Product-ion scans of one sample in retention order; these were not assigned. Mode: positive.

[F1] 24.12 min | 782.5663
m/z: 184.0373,723.6860,599.6777,764.7515,750.6351,641.6851,732.6295
Int.: 1000,778,166,162,133,61,52

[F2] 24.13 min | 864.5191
m/z: 184.0732,439.3419,341.3050,205.1223,166.1590,179.1432,681.5068,177.1268,185.0769,135.1170
Int.: 1000,294,220,129,117,106,84,77,66,43

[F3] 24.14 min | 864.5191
m/z: 846.5966,439.4849,805.4597,341.3790,828.7068,723.6543,679.6512,249.1078,704.6306,832.7109,580.5327,205.0815,782.6725,847.4689,705.6479,830.7481,707.7067,814.6537,203.0810,594.4885
Int.: 1000,371,244,225,182,179,151,145,144,137,120,99,77,71,70,64,53,51,44,41

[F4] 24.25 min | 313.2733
m/z: 257.2596,295.3497,95.0784,281.2992,123.0857,137.1222,81.0970,109.1452,253.2736,271.2005,71.0023,254.1835,97.1204,151.1431,277.2941,282.8995,111.1375,85.0478,179.2136,67.0686,69.0785,185.2347,201.2292,296.3044,222.1432
Int.: 1000,484,334,276,237,188,185,170,163,161,157,136,121,99,94,93,89,73,70,68,66,59,55,43,42

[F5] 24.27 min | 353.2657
m/z: 335.2733,336.3739,318.3849,193.1493,151.0659,191.2073,165.1619,95.0658,123.0510,109.0753,137.0944,323.0894,233.2230,111.1415,221.1249,219.2514,293.2862,125.1013,310.1891,83.1196,275.1426,279.2428,179.1190,194.1510,297.0405,323.7030,127.0858,113.0232
Int.: 1000,602,416,284,271,232,231,217,206,202,187,173,141,117,102,97,75,74,67,62,61,58,58,57,54,53,49,49

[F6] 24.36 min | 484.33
m/z: 343.3114,341.3047,342.3076
Int.: 1000,270,216

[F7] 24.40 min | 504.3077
m/z: 443.3611,461.3791,448.3696,486.3800
Int.: 1000,868,194,169

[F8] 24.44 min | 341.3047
m/z: 267.3149,95.1199,109.0865,81.0380,187.2157,324.3102,221.2466,309.3606,281.2422,122.9825,222.1766,82.1081,111.1194,223.0472,325.8890,165.1410,317.3669,193.2477,283.3448,251.1380,201.2166,199.1409,256.0689,227.2661,219.1673,77.0857,286.2844,121.0694
Int.: 1000,599,425,382,254,229,193,191,191,166,148,116,106,105,99,90,79,77,70,68,67,63,63,58,48,46,43,41

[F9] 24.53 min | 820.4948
m/z: 802.7265,364.3341,660.5251,784.7386,679.6423,457.3386,184.0260,761.6657,630.5139,788.6321,786.8018,635.5970,420.3631,702.7459,704.6922
Int.: 1000,429,219,184,102,90,76,65,55,53,52,49,47,42,41

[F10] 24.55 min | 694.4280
m/z: 184.0003,676.5128,553.4657,635.5888,636.5878,662.5648,596.5484,545.5054,677.6159,509.5782,597.6711,644.5287,607.9131,426.2989,392.4396,651.7162,685.6298,658.5389,341.3714,634.4852,571.5485,430.3376,624.1397,630.6821,428.2758,372.2079,631.6240,465.5160
Int.: 1000,639,416,307,189,181,136,112,110,96,96,85,85,78,75,67,66,65,64,55,50,48,46,45,43,42,42,42

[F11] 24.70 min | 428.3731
m/z: 369.4147,356.3722
Int.: 1000,242

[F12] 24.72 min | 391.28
m/z: 149.0231,294.3152,293.3033,167.0338,133.0855,167.0000,156.1375,373.3078,141.0874
Int.: 1000,208,134,103,63,50,44,41,40

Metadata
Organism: Papio anubis
MS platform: LTQ Orbitrap Velos (Thermo Scientific)
Preparation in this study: Lipid extraction from fetal left ventricle tissue; nanoACQUITY UPLC HSS T3 reverse-phase column, positive ESI, LTQ Orbitrap Velos, m/z 200-2000.
Material: fetal cardiac tissue
Data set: MetaboLights MTBLS426 - GNPS Sexual dimorphism in the fetal cardiac response to maternal nutrient restriction.
